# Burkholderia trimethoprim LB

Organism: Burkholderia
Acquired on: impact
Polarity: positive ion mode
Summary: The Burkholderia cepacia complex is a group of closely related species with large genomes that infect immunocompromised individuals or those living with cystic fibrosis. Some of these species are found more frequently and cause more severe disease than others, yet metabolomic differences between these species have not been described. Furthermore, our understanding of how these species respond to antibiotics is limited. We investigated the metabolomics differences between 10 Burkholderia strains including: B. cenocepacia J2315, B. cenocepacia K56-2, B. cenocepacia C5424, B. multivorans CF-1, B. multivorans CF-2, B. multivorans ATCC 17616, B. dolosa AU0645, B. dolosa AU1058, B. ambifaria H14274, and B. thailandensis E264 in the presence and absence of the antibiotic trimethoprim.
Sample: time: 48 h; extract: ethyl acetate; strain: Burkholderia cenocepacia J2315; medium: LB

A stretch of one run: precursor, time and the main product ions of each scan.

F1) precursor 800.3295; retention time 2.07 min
• 261.124 <2>
• 280.098 <100>
• 281.100 <6>
• 283.106 <5>
• 345.076 <3>
• 410.153 <9>
• 410.655 <3>
• 540.211 <25>
• 540.712 <15>
• 541.214 <7>

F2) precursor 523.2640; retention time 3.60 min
• 233.126 <20>
• 291.147 <5>
• 313.126 <100>
• 314.131 <10>
• 331.140 <12>

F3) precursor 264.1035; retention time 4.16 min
• 91.054 <12>
• 264.103 <100>

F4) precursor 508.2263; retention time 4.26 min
• 245.128 <3>
• 264.102 <34>
• 265.107 <4>
• 267.111 <100>
• 268.115 <3>
• 283.076 <3>
• 386.163 <4>
• 386.666 <3>

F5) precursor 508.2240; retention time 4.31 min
• 245.129 <4>
• 264.102 <40>
• 265.106 <3>
• 267.111 <100>
• 268.113 <4>
• 386.163 <6>

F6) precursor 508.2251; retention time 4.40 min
• 245.130 <5>
• 264.103 <44>
• 267.111 <100>
• 268.114 <4>
• 283.077 <3>
• 386.162 <6>

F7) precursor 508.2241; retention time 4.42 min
• 264.102 <34>
• 267.111 <100>
• 268.113 <3>
• 283.075 <2>
• 386.159 <4>

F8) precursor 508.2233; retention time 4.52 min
• 245.129 <3>
• 264.102 <35>
• 265.106 <2>
• 267.110 <100>
• 268.112 <4>
• 386.161 <4>
• 386.664 <2>

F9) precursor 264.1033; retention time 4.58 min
• 70.065 <9>
• 91.055 <12>
• 120.082 <10>
• 160.053 <14>
• 169.059 <7>
• 245.130 <7>
• 262.099 <11>
• 264.102 <100>

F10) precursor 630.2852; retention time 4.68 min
• 245.129 <2>
• 264.103 <100>
• 265.105 <6>
• 266.099 <2>
• 386.162 <26>
• 386.664 <13>
• 387.165 <4>
• 508.221 <2>

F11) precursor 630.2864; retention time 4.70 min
• 245.129 <2>
• 264.102 <100>
• 265.105 <7>
• 266.098 <3>
• 386.163 <27>
• 386.663 <12>
• 387.166 <3>

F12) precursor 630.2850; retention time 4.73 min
• 264.103 <100>
• 347.106 <18>
• 347.983 <5>
• 386.162 <29>
• 386.664 <11>

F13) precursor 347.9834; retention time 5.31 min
• 236.965 <4>
• 256.974 <12>
• 300.987 <23>
• 347.983 <100>

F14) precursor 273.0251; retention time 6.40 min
• 189.055 <64>
• 206.027 <25>
• 207.989 <27>
• 211.013 <47>
• 222.034 <30>
• 223.012 <87>
• 240.968 <30>
• 254.030 <29>
• 255.014 <100>
• 255.992 <77>

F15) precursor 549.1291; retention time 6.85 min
• 231.992 <30>
• 232.996 <8>
• 274.003 <100>
• 275.006 <25>
• 275.999 <28>
• 469.100 <10>
• 473.078 <8>
• 501.071 <20>
• 531.119 <25>
• 549.130 <75>

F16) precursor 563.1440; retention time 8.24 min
• 181.086 <90>
• 182.090 <8>
• 232.097 <13>
• 300.030 <15>
• 363.040 <81>
• 364.043 <15>
• 365.040 <9>
• 531.120 <9>
• 533.102 <4>
• 563.145 <100>

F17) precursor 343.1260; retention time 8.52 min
• 255.092 <7>
• 281.095 <8>
• 282.103 <100>
• 283.107 <23>
• 284.109 <3>
• 300.114 <4>
• 310.098 <6>
• 328.107 <5>
• 343.127 <15>

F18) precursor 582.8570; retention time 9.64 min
• 376.258 <5>
• 395.233 <100>
• 395.734 <48>
• 396.237 <14>
• 404.238 <54>
• 404.741 <27>
• 405.241 <6>
• 582.859 <64>

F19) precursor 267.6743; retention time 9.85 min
• 81.070 <6>
• 83.086 <4>
• 84.081 <2>
• 95.086 <12>
• 109.101 <4>
• 123.117 <3>
• 224.237 <100>
• 225.239 <3>

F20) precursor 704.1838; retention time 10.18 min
• 119.086 <4>
• 289.980 <100>
• 290.982 <16>
• 291.975 <13>
• 415.212 <3>
• 563.502 <3>

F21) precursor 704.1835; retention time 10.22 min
• 119.086 <6>
• 289.980 <100>
• 290.982 <14>
• 291.976 <13>
• 415.212 <2>

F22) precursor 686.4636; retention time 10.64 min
• 119.086 <100>
• 120.089 <10>
• 129.055 <4>
• 135.081 <32>
• 226.254 <33>
• 227.256 <6>
• 272.259 <16>
• 281.138 <10>
• 415.211 <46>
• 416.215 <10>

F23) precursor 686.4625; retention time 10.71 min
• 107.086 <5>
• 119.086 <100>
• 120.089 <9>
• 135.081 <29>
• 226.253 <29>
• 272.259 <20>
• 273.262 <5>
• 281.139 <10>
• 415.212 <43>
• 416.215 <12>

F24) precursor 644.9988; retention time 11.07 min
• 255.992 <20>
• 269.001 <20>
• 274.987 <55>
• 296.995 <25>
• 315.006 <25>
• 601.979 <58>
• 602.982 <23>
• 626.987 <64>
• 627.993 <18>
• 644.998 <100>

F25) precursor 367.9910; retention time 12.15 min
• 291.992 <12>
• 305.972 <10>
• 309.949 <12>
• 319.988 <15>
• 320.995 <13>
• 337.944 <65>
• 352.967 <100>
• 353.969 <18>
• 354.964 <14>
• 367.991 <67>

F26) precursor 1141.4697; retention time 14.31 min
• 1141.467 <100>

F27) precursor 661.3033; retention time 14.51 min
• 455.136 <25>
• 456.136 <5>
• 605.239 <15>
• 606.244 <4>
• 661.302 <100>

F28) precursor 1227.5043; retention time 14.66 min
• 1227.503 <100>

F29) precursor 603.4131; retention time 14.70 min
• 315.146 <100>
• 316.148 <15>
• 333.157 <26>
• 334.159 <4>
• 571.385 <12>
• 572.388 <5>

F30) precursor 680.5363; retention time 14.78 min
• 115.087 <3>
• 231.144 <7>
• 350.258 <42>
• 350.760 <18>
• 351.261 <4>
• 353.267 <100>
• 354.270 <15>
• 515.397 <19>
• 515.898 <12>
• 516.400 <4>
